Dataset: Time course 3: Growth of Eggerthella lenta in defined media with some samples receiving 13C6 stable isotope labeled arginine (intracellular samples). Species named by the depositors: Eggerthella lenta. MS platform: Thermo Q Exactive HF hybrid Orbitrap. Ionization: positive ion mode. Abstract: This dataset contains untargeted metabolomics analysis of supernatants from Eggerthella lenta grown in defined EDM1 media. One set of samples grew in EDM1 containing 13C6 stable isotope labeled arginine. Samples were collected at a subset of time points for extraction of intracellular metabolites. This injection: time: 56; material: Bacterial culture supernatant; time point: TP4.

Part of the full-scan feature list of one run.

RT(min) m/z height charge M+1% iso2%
8.96 60.0446 3.2e5 - - -
8.96 138.9955 5.2e4 - - -
8.96 149.0235 4.3e4 - - -
8.96 141.9836 4.3e4 - - -
8.97 214.1463 3.4e5 - - -
8.97 103.1230 4.3e4 - - -
8.97 89.1073 4.2e4 - - -
8.98 214.0356 1.9e5 - - -
8.98 214.0531 7.9e4 - - -
8.98 198.1959 6.4e4 - - -
8.98 213.9738 5.9e4 - - -
8.99 215.0769 4.5e4 - - -
9.01 60.0446 3.4e5 - - -
9.01 70.0653 2.4e5 - - -
9.01 74.0601 1.6e5 - - -
9.01 150.1127 5.3e4 - - -
9.01 199.9755 5.0e4 - - -
9.01 521.7733 3.9e4 - - -
9.02 196.1608 2.5e5 - - -
9.02 87.0918 2.5e5 - - -
9.02 198.1769 2.5e5 - - -
9.02 97.9689 1.3e5 - - -
9.02 90.9767 6.8e4 - - -
9.02 216.0738 6.8e4 - - -
9.02 196.1522 6.6e4 - - -
9.02 168.0769 6.2e4 - - -
9.02 200.0744 5.7e4 - - -
9.02 140.9618 4.6e4 - - -
9.03 118.0698 5.5e4 - - -
9.03 304.8938 4.5e4 - - -
9.03 127.0728 4.3e4 - - -
9.04 119.0856 5.7e4 - - -
9.05 196.1805 1.9e5 - - -
9.05 122.0965 8.2e4 - - -
9.05 139.0504 5.9e4 - - -
9.05 132.1077 5.4e4 - - -
9.06 216.1458 3.8e5 - - -
9.06 95.0492 2.9e5 - - -
9.06 108.5765 9.8e4 - - -
9.07 90.0551 4.9e5 - - -
9.07 215.1049 1.1e5 - - -
9.08 196.1657 3.7e5 - - -
9.08 70.0653 2.3e5 - - -
9.09 182.9854 5.0e5 - - -
9.09 139.9881 8.9e4 - - -
9.09 215.0777 4.2e4 - - -
9.09 180.9897 4.0e4 - - -
9.10 87.0918 2.9e5 - - -
9.10 214.0355 2.4e5 - - -
9.10 214.9719 1.7e5 - - -
9.10 226.2169 1.7e5 - - -
9.10 213.2132 1.6e5 - - -
9.10 107.0704 1.1e5 - - -
9.10 197.1677 9.8e4 - - -
9.10 152.0475 8.5e4 - - -
9.10 214.1228 8.4e4 - - -
9.10 159.0266 6.3e4 - - -
9.10 125.9864 4.7e4 - - -
9.10 198.1338 4.6e4 - - -
9.10 213.9675 4.4e4 - - -
9.10 220.8916 4.2e4 - - -
9.10 218.0844 4.0e4 - - -
9.11 88.0758 2.2e5 - - -
9.11 132.1048 7.1e4 - - -
9.11 196.1528 5.4e4 - - -
9.12 114.0664 1.6e5 - - -
9.12 100.1122 1.5e5 - - -
9.12 195.1228 4.8e4 - - -
9.13 143.9592 9.7e4 - - -
9.13 170.0965 9.7e4 - - -
9.13 113.9638 9.2e4 - - -
9.13 215.1508 4.1e4 - - -
9.14 214.2101 4.0e4 - - -
9.15 189.1349 2.2e5 - - -
9.15 213.8666 4.2e4 - - -
9.16 188.1397 9.0e4 - - -
9.16 214.1193 8.7e4 - - -
9.16 119.0857 7.7e4 - - -
9.16 214.0568 7.7e4 - - -
9.16 78.0422 6.9e4 - - -
9.16 164.9302 5.0e4 - - -
9.16 606.3705 4.2e4 - - -
9.18 90.0551 4.9e5 - - -
9.18 60.0446 3.2e5 - - -
9.18 142.9482 2.6e5 - - -
9.18 193.9299 1.1e5 - - -
9.18 234.9563 8.2e4 - - -
9.18 127.0980 6.5e4 - - -
9.18 159.0266 4.3e4 - - -
9.18 228.2326 4.0e4 - - -
9.19 198.1769 2.8e5 - - -
9.19 86.0601 1.5e5 - - -
9.19 196.1557 9.2e4 - - -
9.19 135.0805 8.6e4 - - -
9.19 468.8171 6.3e4 - - -
9.19 240.9256 4.9e4 - - -
9.19 215.0776 4.8e4 - - -
9.19 218.1535 4.1e4 - - -
9.19 274.2743 4.1e4 - - -
9.20 115.0867 6.1e5 - - -
9.20 348.8577 2.6e5 - - -
9.20 100.0394 7.3e4 - - -
9.20 300.8581 4.9e4 - - -
9.20 160.0311 4.2e4 - - -
9.22 196.9612 4.3e5 - - -
9.22 196.1657 3.5e5 1 22 -
9.22 154.0170 1.4e5 - - -
9.22 278.8764 8.1e4 - - -
9.22 196.1210 5.7e4 - - -
9.22 218.9435 4.8e4 - - -
9.23 87.0918 2.8e5 - - -
9.23 416.8607 7.7e4 - - -
9.23 214.0536 6.4e4 - - -
9.23 78.0422 5.6e4 - - -
9.23 140.0108 4.9e4 - - -
9.23 116.0108 4.7e4 - - -
9.24 214.0704 4.4e5 1 10 -
9.24 187.1267 1.9e5 - - -
9.24 61.0399 1.9e5 - - -
9.24 198.1813 1.6e5 - - -
9.24 231.1109 1.5e5 - - -
9.24 216.0809 1.2e5 - - -
9.24 164.1365 8.5e4 - - -
9.24 196.1836 8.3e4 - - -
9.24 214.2041 5.9e4 - - -
9.24 218.0912 5.1e4 - - -
9.24 236.9570 5.1e4 - - -
9.25 269.0264 1.1e5 - - -
9.25 206.0669 4.1e4 - - -
9.25 215.0353 4.1e4 - - -
9.27 60.0446 3.6e5 - - -
9.27 196.1790 2.1e5 - - -
9.27 196.1805 1.9e5 - - -
9.27 74.0601 1.3e5 - - -
9.27 214.1301 7.6e4 - - -
9.27 198.1937 6.6e4 - - -
9.28 214.1125 2.3e5 - - -
9.28 198.1961 7.5e4 - - -
9.28 218.9440 5.6e4 - - -
9.28 438.8433 5.0e4 - - -
9.29 214.0297 2.1e5 - - -
9.29 132.1046 4.4e4 - - -
9.29 215.1505 3.9e4 - - -
9.30 158.0348 5.8e4 - - -
9.30 299.0372 3.9e4 - - -
9.31 90.0551 4.6e5 - - -
9.31 87.0918 2.6e5 - - -
9.31 214.0638 1.7e5 - - -
9.31 120.9662 1.2e5 - - -
9.31 105.9539 7.8e4 - - -
9.31 214.1262 7.0e4 - - -
9.31 123.9645 4.2e4 - - -
9.31 413.0324 4.1e4 - - -
9.32 110.0713 2.3e5 - - -
9.32 103.9557 1.4e5 - - -
9.32 106.0501 1.0e5 - - -
9.32 121.9663 8.5e4 - - -
9.32 214.0522 5.7e4 - - -
9.33 60.0446 3.4e5 - - -
9.33 61.0399 1.9e5 - - -
9.33 446.8349 1.3e5 - - -
9.33 210.0592 1.3e5 - - -
9.33 197.1680 9.0e4 - - -
9.33 448.8355 6.7e4 - - -
9.33 119.0856 6.1e4 - - -
9.33 213.9761 5.2e4 - - -
9.33 584.8595 4.6e4 - - -
9.33 389.8843 4.6e4 - - -
9.33 220.1705 4.5e4 - - -
9.33 215.0346 4.4e4 - - -
9.34 192.1382 2.0e5 - - -
9.34 212.0749 1.9e5 - - -
9.34 216.0811 1.3e5 1 23 -
9.34 196.1187 6.2e4 - - -
9.34 562.3450 4.7e4 - - -
9.34 132.1079 4.6e4 - - -
9.34 209.0923 4.5e4 - - -
9.35 95.0492 3.6e5 - - -
9.35 74.0602 1.5e5 - - -
9.35 108.0558 8.2e4 - - -
9.35 214.0471 5.7e4 - - -
9.36 100.1122 1.2e5 - - -
9.36 159.0266 6.6e4 - - -
9.37 87.0918 3.1e5 - - -
9.37 178.0590 2.4e5 - - -
9.37 214.0294 2.4e5 - - -
9.37 61.0399 2.0e5 - - -
9.37 213.2077 8.7e4 - - -
9.37 419.3164 8.5e4 1 32 -
9.37 405.9504 8.4e4 - - -
9.37 200.0745 6.6e4 - - -
9.37 119.0857 5.6e4 - - -
9.37 93.0448 5.4e4 - - -
9.39 144.0656 1.4e5 - - -
9.39 124.0871 1.3e5 - - -
9.40 70.0652 4.9e5 - - -
9.40 157.0744 2.1e5 - - -
9.41 175.7751 5.7e5 - - -
9.42 697.4542 5.8e5 1 32 -
9.42 73.0637 4.9e5 - - -
9.42 87.3062 4.1e5 - - -
9.42 447.2080 3.5e5 - - -
9.43 174.4665 5.9e5 - - -
9.43 60.0559 4.6e5 - - -
9.43 74.0238 4.0e5 - - -
9.44 87.3079 4.4e5 - - -
9.44 131.1292 4.2e5 - - -
9.44 98.0602 2.6e5 - - -
9.44 118.4226 9.2e4 - - -
9.45 87.0795 3.4e5 - - -
9.45 621.3200 2.7e5 - - -
9.45 104.8999 9.5e4 - - -
9.46 97.0761 1.7e5 - - -
9.47 113.0711 3.2e5 - - -
9.48 127.0979 2.8e5 - - -
9.48 124.0871 1.2e5 - - -
9.48 95.0604 9.0e4 - - -
9.49 214.1053 4.7e5 - - -
9.50 128.0820 7.7e4 - - -
9.51 88.0758 2.1e5 - - -
9.51 197.1667 5.3e4 - - -
9.51 584.3576 4.3e4 - - -
9.52 214.1156 1.1e5 - - -
9.53 129.1024 3.5e5 - - -
9.53 121.0874 2.7e5 - - -
9.53 106.0500 1.1e5 - - -
9.53 101.1075 7.3e4 - - -
9.53 128.1183 5.9e4 - - -
9.54 196.1588 1.8e5 - - -
9.54 169.0947 8.5e4 - - -
9.54 159.1211 6.0e4 - - -
9.54 111.0748 4.8e4 - - -
9.55 83.0604 8.8e4 - - -
9.55 356.0741 6.3e4 - - -
9.55 174.9545 5.1e4 - - -
9.56 73.0761 6.2e4 - - -
9.56 567.1675 4.9e4 - - -
9.57 90.0551 5.4e5 - - -
9.57 120.1035 4.4e5 - - -
9.57 175.1631 4.4e5 - - -
9.57 214.1488 3.8e5 - - -
9.57 214.0707 3.7e5 - - -
9.57 131.1180 2.5e5 - - -
9.57 175.0737 2.4e5 - - -
9.57 102.1278 1.1e5 - - -
9.57 159.0265 6.5e4 - - -
9.57 213.9742 6.0e4 - - -
9.57 156.0844 4.4e4 - - -
9.57 116.0728 4.3e4 - - -
9.58 196.1804 1.7e5 - - -
9.58 176.1036 1.7e5 - - -
9.58 174.4666 7.9e4 - - -
9.58 233.1216 7.4e4 - - -
9.58 157.0740 5.9e4 - - -
9.58 155.0792 5.7e4 - - -
9.58 114.1278 4.4e4 - - -
9.58 137.1107 4.3e4 - - -
9.59 277.1508 3.0e5 - - -
9.59 295.0782 1.7e5 - - -
9.59 214.1194 9.8e4 - - -
9.59 197.1683 7.3e4 - - -
9.59 150.1128 5.5e4 - - -
9.59 130.1591 5.5e4 - - -
9.59 182.1905 5.5e4 - - -
9.59 139.0504 5.4e4 - - -
9.59 215.0353 4.9e4 - - -
9.60 116.0818 6.8e4 - - -
9.60 327.0159 4.2e4 - - -
9.61 106.0863 1.2e5 - - -
9.62 231.1110 1.5e5 - - -
9.62 175.0744 1.4e5 - - -
9.62 129.1136 1.2e5 - - -
9.62 195.1231 5.1e4 - - -
9.62 174.0881 4.9e4 - - -
9.62 71.0686 4.8e4 - - -
9.63 131.1181 2.2e5 - - -
9.63 191.1145 2.1e5 - - -
9.63 119.0857 7.1e4 - - -
9.63 169.0973 6.3e4 - - -
9.65 198.1770 2.7e5 - - -
9.65 196.1613 2.1e5 - - -
9.65 213.2084 1.3e5 - - -
9.65 214.9763 1.2e5 - - -
9.65 141.9836 1.0e5 - - -
9.65 196.1546 9.1e4 - - -
9.66 139.9881 2.2e5 - - -
9.66 140.9959 1.9e5 - - -
9.66 145.9547 1.2e5 - - -
9.66 236.9569 1.2e5 - - -
9.66 196.1190 6.7e4 - - -
9.66 98.9614 6.4e4 - - -
9.66 329.0162 6.3e4 - - -
9.66 142.9914 5.5e4 - - -
9.66 524.9705 4.4e4 - - -
9.66 424.9929 4.4e4 - - -
9.68 293.9079 8.6e4 - - -
9.69 186.9813 3.1e5 - - -
9.69 143.9592 2.6e5 - - -
9.69 214.0554 1.1e5 - - -
9.69 188.9793 4.6e4 - - -
9.69 426.9935 4.4e4 - - -
9.70 90.0551 4.8e5 - - -
9.70 61.0399 1.9e5 - - -
9.70 74.0601 1.6e5 - - -
9.70 214.1203 1.2e5 - - -
9.71 214.0634 1.8e5 - - -
9.71 160.0312 5.0e4 - - -
9.72 70.0653 3.3e5 - - -
9.72 198.1769 2.3e5 - - -
9.72 116.9720 8.0e4 - - -
9.72 200.0744 5.5e4 - - -
9.73 101.0792 1.3e5 - - -
9.73 231.1031 1.0e5 - - -
9.73 132.1045 8.0e4 - - -
9.73 359.0582 7.5e4 - - -
9.73 161.9698 6.9e4 - - -
9.73 73.0841 6.5e4 - - -
9.73 118.0885 4.8e4 - - -
9.74 214.1459 3.7e5 - - -
9.74 196.2196 6.1e4 - - -
9.74 350.8582 4.4e4 - - -
9.75 86.0601 2.1e5 - - -
9.75 196.1783 1.4e5 - - -
9.75 64.0159 4.8e4 - - -
9.75 114.9564 4.4e4 - - -
9.75 154.0445 3.9e4 - - -
9.77 196.1501 4.7e4 - - -
9.78 214.0297 3.0e5 - - -
9.78 470.8136 4.8e4 - - -
9.79 214.0673 2.4e5 - - -
9.79 159.0267 6.4e4 - - -
9.80 90.0551 5.8e5 - - -
9.80 214.0348 3.4e5 - - -
9.80 291.9070 1.4e5 - - -
9.80 124.0871 9.8e4 - - -
9.80 234.9564 7.4e4 - - -
9.80 216.0735 5.7e4 - - -
9.80 214.2033 5.5e4 - - -
9.80 200.1641 5.3e4 - - -
9.80 121.9663 5.3e4 - - -
9.80 228.2325 4.2e4 - - -
9.80 220.8917 4.1e4 - - -
9.82 214.1437 2.0e5 - - -
9.82 142.9482 1.5e5 - - -
9.82 196.1805 1.5e5 - - -
9.82 158.0192 6.3e4 - - -
9.82 158.0348 5.7e4 - - -
9.82 227.2197 4.1e4 - - -
9.83 95.0493 3.9e5 - - -
9.83 87.0918 2.6e5 - - -
9.83 348.8579 1.1e5 - - -
9.83 214.1289 1.0e5 - - -
9.83 193.9298 1.0e5 - - -
9.83 370.8400 7.1e4 - - -
9.83 232.1142 5.7e4 - - -
9.83 214.0425 5.4e4 - - -
9.83 262.9078 4.5e4 - - -
9.84 214.0329 3.7e5 - - -
9.84 231.1109 1.4e5 - - -
9.84 218.1535 4.0e4 - - -
9.87 215.0807 1.1e5 - - -
9.88 214.1089 4.9e5 - - -
9.88 114.0915 3.6e5 - - -
9.88 198.1770 2.3e5 - - -
9.88 119.0856 7.4e4 - - -
9.88 392.9278 7.1e4 - - -
9.88 215.0776 6.1e4 - - -
9.88 157.0838 4.7e4 - - -
9.89 60.0446 3.7e5 - - -
9.89 70.0653 3.3e5 - - -
9.89 130.0864 2.4e5 1 7 -
9.89 114.0663 1.8e5 - - -
9.89 277.1508 1.6e5 - - -
9.89 101.0791 1.3e5 - - -
9.89 196.1190 6.8e4 - - -
9.89 198.1960 6.6e4 - - -
9.89 503.0382 5.7e4 - - -
9.90 176.1162 5.1e5 - - -
9.90 181.1391 3.7e5 - - -
9.90 120.0657 3.5e5 - - -
9.90 110.0714 2.3e5 - - -
9.90 60.2578 1.9e5 - - -
9.90 130.0977 1.9e5 - - -
9.90 60.2568 1.8e5 - - -
9.90 133.0973 1.6e5 - - -
9.90 214.9726 1.6e5 - - -
9.90 104.0707 1.6e5 - - -
9.90 481.0559 1.6e5 - - -
9.90 213.2126 1.6e5 - - -
9.90 100.1122 1.5e5 - - -
9.90 214.1157 1.2e5 - - -
9.90 158.0926 1.2e5 - - -
9.90 106.0864 1.1e5 - - -
9.90 138.1142 1.0e5 - - -
9.90 122.0813 9.5e4 - - -
9.90 121.0875 9.2e4 - - -
9.90 127.0980 7.8e4 - - -
9.90 151.9837 6.5e4 - - -
9.90 294.9508 6.4e4 - - -
9.90 120.0117 6.1e4 - - -
